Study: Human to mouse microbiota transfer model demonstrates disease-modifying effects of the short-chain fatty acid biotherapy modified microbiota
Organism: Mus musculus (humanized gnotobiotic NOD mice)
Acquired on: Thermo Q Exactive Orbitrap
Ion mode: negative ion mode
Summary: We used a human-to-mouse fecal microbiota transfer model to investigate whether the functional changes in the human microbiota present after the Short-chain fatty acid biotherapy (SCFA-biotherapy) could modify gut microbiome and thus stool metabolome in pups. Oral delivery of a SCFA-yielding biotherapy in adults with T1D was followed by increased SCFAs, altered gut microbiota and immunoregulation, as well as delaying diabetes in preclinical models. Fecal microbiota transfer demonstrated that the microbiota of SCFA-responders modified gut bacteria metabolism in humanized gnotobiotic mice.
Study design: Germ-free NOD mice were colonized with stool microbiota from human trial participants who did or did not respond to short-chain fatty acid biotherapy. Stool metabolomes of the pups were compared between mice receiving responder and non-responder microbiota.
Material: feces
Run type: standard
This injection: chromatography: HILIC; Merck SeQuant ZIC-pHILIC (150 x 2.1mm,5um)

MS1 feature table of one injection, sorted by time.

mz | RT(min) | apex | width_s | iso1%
468.7966 | 20.72 | 3.6e4 | 10 | -
310.8532 | 20.72 | 2.9e4 | 5 | -
557.7757 | 20.72 | 2.9e4 | 6 | -
515.7902 | 20.74 | 2.9e4 | 12 | -
544.7703 | 20.76 | 4.9e4 | 87 | -
418.8245 | 20.76 | 4.8e4 | 101 | -
594.7452 | 20.76 | 4.5e4 | 48 | -
372.8576 | 20.76 | 3.8e4 | 28 | -
248.4129 | 20.76 | 3.6e4 | 65 | -
265.8957 | 20.77 | 5.7e4 | 163 | -
676.7072 | 20.77 | 4.3e4 | 23 | -
90.9636 | 20.77 | 3.4e4 | 21 | -
419.8242 | 20.79 | 5.7e4 | 157 | -
533.7752 | 20.79 | 4.9e4 | 65 | -
646.7227 | 20.79 | 4.0e4 | 14 | -
583.7503 | 20.79 | 3.3e4 | 11 | -
289.9017 | 20.80 | 3.6e4 | 41 | -
426.8140 | 20.82 | 6.5e4 | 75 | -
632.7231 | 20.82 | 4.1e4 | 10 | -
575.7608 | 20.82 | 3.8e4 | 76 | -
565.7627 | 20.82 | 3.2e4 | 35 | -
245.9005 | 20.84 | 5.8e4 | 189 | -
502.7860 | 20.84 | 4.5e4 | 57 | -
558.7476 | 20.84 | 3.4e4 | 18 | -
586.7546 | 20.84 | 3.2e4 | 14 | -
520.7693 | 20.84 | 3.1e4 | 34 | -
414.8037 | 20.84 | 3.1e4 | 10 | -
399.8287 | 20.85 | 5.3e4 | 11 | -
367.8574 | 20.85 | 3.1e4 | 12 | -
504.7929 | 20.87 | 3.9e4 | 51 | -
387.8339 | 20.87 | 3.1e4 | 20 | -
94.9925 | 20.87 | 2.8e4 | 15 | -
227.9159 | 20.89 | 1.1e5 | 175 | 22
362.8339 | 20.89 | 3.6e4 | 13 | -
339.8721 | 20.89 | 3.2e4 | 48 | -
518.7711 | 20.89 | 3.1e4 | 11 | -
584.7475 | 20.89 | 3.1e4 | 10 | -
464.8193 | 20.89 | 3.0e4 | 21 | -
657.7224 | 20.89 | 3.0e4 | 24 | -
525.7859 | 20.89 | 2.9e4 | 5 | -
552.7575 | 20.90 | 4.3e4 | 142 | -
479.7944 | 20.92 | 6.1e4 | 11 | -
389.8450 | 20.92 | 3.7e4 | 9 | -
98.0247 | 20.92 | 3.0e4 | 76 | -
400.8407 | 20.93 | 5.8e4 | 197 | -
664.7101 | 20.93 | 2.8e4 | 10 | -
459.7998 | 20.95 | 5.8e4 | 46 | -
672.7010 | 20.95 | 2.9e4 | 20 | -
351.8654 | 20.98 | 3.9e4 | 16 | -
601.7330 | 20.98 | 3.6e4 | 11 | -
270.8754 | 21.00 | 7.5e4 | 47 | -
550.7601 | 21.00 | 4.5e4 | 27 | -
582.7491 | 21.00 | 4.0e4 | 65 | -
90.9772 | 21.00 | 3.7e4 | 34 | -
303.8615 | 21.01 | 8.6e4 | 140 | -
348.3602 | 21.01 | 3.2e4 | 11 | -
315.8696 | 21.03 | 5.3e4 | 58 | -
375.8439 | 21.03 | 3.2e4 | 17 | -
100.9732 | 21.03 | 3.1e4 | 7 | -
357.8419 | 21.03 | 3.1e4 | 30 | -
506.7639 | 21.03 | 3.0e4 | 13 | -
706.6969 | 21.03 | 2.9e4 | 11 | -
394.8237 | 21.05 | 5.1e4 | 48 | -
551.7586 | 21.05 | 3.6e4 | 42 | -
487.7817 | 21.05 | 3.6e4 | 68 | -
467.7871 | 21.05 | 3.4e4 | 44 | -
511.7841 | 21.06 | 5.8e4 | 52 | -
435.7976 | 21.06 | 4.0e4 | 15 | -
553.7682 | 21.06 | 3.7e4 | 50 | -
540.7637 | 21.08 | 4.5e4 | 17 | -
590.7350 | 21.08 | 3.5e4 | 41 | -
451.8124 | 21.09 | 4.5e4 | 81 | -
632.7200 | 21.09 | 3.6e4 | 21 | -
307.8690 | 21.09 | 3.4e4 | 23 | -
232.9247 | 21.09 | 2.9e4 | 63 | -
465.7885 | 21.11 | 3.4e4 | 24 | -
503.7943 | 21.11 | 3.2e4 | 11 | -
476.7859 | 21.13 | 4.3e4 | 112 | -
529.7677 | 21.13 | 4.0e4 | 22 | -
134.9160 | 21.13 | 2.9e4 | 41 | -
614.7387 | 21.14 | 4.2e4 | 34 | -
212.9145 | 21.14 | 3.4e4 | 32 | -
654.7141 | 21.14 | 3.2e4 | 13 | -
636.7310 | 21.16 | 3.6e4 | 32 | -
445.7950 | 21.16 | 3.5e4 | 45 | -
339.9918 | 21.16 | 3.0e4 | 36 | -
548.7502 | 21.18 | 3.6e4 | 40 | -
90.9807 | 21.18 | 3.6e4 | 25 | -
601.7315 | 21.18 | 3.4e4 | 10 | -
579.7417 | 21.18 | 3.1e4 | 19 | -
168.9907 | 21.19 | 4.2e4 | 28 | -
434.7996 | 21.19 | 3.5e4 | 56 | -
271.8729 | 21.19 | 3.1e4 | 26 | -
262.8877 | 21.21 | 4.3e4 | 61 | -
423.8045 | 21.21 | 3.7e4 | 111 | -
686.6989 | 21.21 | 3.4e4 | 19 | -
320.8974 | 21.21 | 3.2e4 | 19 | -
608.7200 | 21.21 | 3.0e4 | 12 | -
588.7310 | 21.21 | 2.9e4 | 11 | -
412.8486 | 21.22 | 4.3e4 | 50 | -
341.8439 | 21.22 | 4.0e4 | 28 | -
284.8966 | 21.22 | 3.4e4 | 36 | -
292.8561 | 21.24 | 7.7e4 | 137 | -
421.8328 | 21.24 | 3.3e4 | 6 | -
518.7700 | 21.24 | 3.2e4 | 31 | -
384.8260 | 21.26 | 3.9e4 | 42 | -
403.8082 | 21.26 | 3.6e4 | 48 | -
580.7408 | 21.27 | 4.5e4 | 45 | -
521.7784 | 21.27 | 4.0e4 | 24 | -
370.8226 | 21.27 | 2.9e4 | 18 | -
312.8603 | 21.29 | 5.1e4 | 86 | -
520.7680 | 21.29 | 3.3e4 | 15 | -
90.9624 | 21.30 | 4.3e4 | 17 | -
100.9731 | 21.30 | 3.8e4 | 13 | -
345.8470 | 21.32 | 5.6e4 | 127 | -
456.7907 | 21.32 | 4.9e4 | 21 | -
295.8747 | 21.32 | 4.8e4 | 98 | -
593.7430 | 21.32 | 3.1e4 | 31 | -
448.8037 | 21.34 | 3.6e4 | 13 | -
242.8914 | 21.35 | 3.6e4 | 47 | -
442.8241 | 21.35 | 3.0e4 | 18 | -
564.7644 | 21.35 | 3.0e4 | 26 | -
383.8537 | 21.35 | 3.0e4 | 8 | -
348.8562 | 21.37 | 4.6e4 | 141 | -
320.8490 | 21.37 | 4.6e4 | 65 | -
506.7646 | 21.37 | 3.8e4 | 11 | -
387.8340 | 21.37 | 3.8e4 | 21 | -
365.8433 | 21.38 | 5.8e4 | 103 | -
519.7703 | 21.38 | 4.1e4 | 52 | -
527.7578 | 21.38 | 3.3e4 | 12 | -
612.7288 | 21.40 | 4.1e4 | 33 | -
116.9504 | 21.40 | 4.0e4 | 447 | -
328.3639 | 21.40 | 4.0e4 | 95 | -
558.7488 | 21.40 | 3.4e4 | 18 | -
630.7134 | 21.40 | 3.4e4 | 10 | -
90.9768 | 21.40 | 3.2e4 | 17 | -
373.8307 | 21.42 | 7.7e4 | 80 | -
377.8358 | 21.42 | 6.9e4 | 174 | -
210.9082 | 21.42 | 3.1e4 | 78 | -
286.8948 | 21.43 | 7.6e4 | 166 | -
260.8804 | 21.43 | 7.5e4 | 169 | -
674.7033 | 21.43 | 3.7e4 | 12 | -
520.7680 | 21.43 | 3.3e4 | 36 | -
706.6951 | 21.43 | 3.2e4 | 6 | -
464.8198 | 21.43 | 2.9e4 | 7 | -
312.9007 | 21.45 | 3.8e4 | 162 | -
561.7562 | 21.45 | 3.7e4 | 72 | -
360.9705 | 21.45 | 3.6e4 | 88 | -
389.8461 | 21.45 | 3.6e4 | 77 | -
318.8777 | 21.45 | 3.4e4 | 10 | -
592.7427 | 21.45 | 3.2e4 | 16 | -
157.9466 | 21.45 | 3.2e4 | 393 | -
290.8938 | 21.45 | 3.1e4 | 32 | -
514.7914 | 21.45 | 2.9e4 | 10 | -
694.6925 | 21.45 | 2.9e4 | 7 | -
90.9613 | 21.46 | 4.7e4 | 17 | -
654.7130 | 21.46 | 4.2e4 | 7 | -
554.7650 | 21.46 | 4.1e4 | 13 | -
559.7473 | 21.46 | 4.1e4 | 98 | -
538.7525 | 21.46 | 4.0e4 | 15 | -
311.8488 | 21.46 | 3.9e4 | 27 | -
586.7520 | 21.46 | 3.4e4 | 10 | -
470.8019 | 21.46 | 3.3e4 | 6 | -
485.7718 | 21.46 | 3.1e4 | 23 | -
499.7761 | 21.46 | 3.0e4 | 32 | -
396.8233 | 21.48 | 6.4e4 | 47 | -
636.7275 | 21.48 | 3.5e4 | 9 | -
465.7886 | 21.48 | 3.4e4 | 8 | -
489.7885 | 21.48 | 3.2e4 | 8 | -
532.7715 | 21.48 | 3.2e4 | 12 | -
486.7804 | 21.48 | 2.9e4 | 15 | -
438.8065 | 21.50 | 7.1e4 | 60 | -
541.7622 | 21.50 | 6.2e4 | 39 | -
254.9262 | 21.50 | 5.8e4 | 377 | -
440.8176 | 21.50 | 3.8e4 | 72 | -
662.7051 | 21.50 | 3.1e4 | 18 | -
297.8860 | 21.51 | 1.2e5 | 218 | 31
143.9156 | 21.51 | 5.7e4 | 36 | -
203.9289 | 21.51 | 4.3e4 | 40 | -
656.7215 | 21.51 | 3.8e4 | 18 | -
90.9772 | 21.51 | 3.8e4 | 17 | -
571.7515 | 21.51 | 3.5e4 | 56 | -
704.6867 | 21.51 | 3.3e4 | 17 | -
736.6749 | 21.51 | 3.1e4 | 13 | -
278.8640 | 21.51 | 2.9e4 | 40 | -
406.8165 | 21.53 | 7.1e4 | 76 | -
304.8609 | 21.53 | 5.6e4 | 43 | -
90.9653 | 21.53 | 3.7e4 | 48 | -
650.7077 | 21.53 | 3.1e4 | 5 | -
232.9246 | 21.53 | 3.0e4 | 108 | -
383.8530 | 21.53 | 2.9e4 | 32 | -
353.8341 | 21.55 | 7.1e4 | 63 | -
253.9025 | 21.55 | 3.9e4 | 63 | -
724.6805 | 21.55 | 3.8e4 | 8 | -
588.7279 | 21.55 | 3.6e4 | 16 | -
652.7068 | 21.55 | 3.4e4 | 14 | -
367.8560 | 21.55 | 3.2e4 | 26 | -
450.8159 | 21.56 | 8.5e4 | 246 | -
427.8097 | 21.56 | 5.4e4 | 216 | -
174.9411 | 21.56 | 4.3e4 | 59 | -
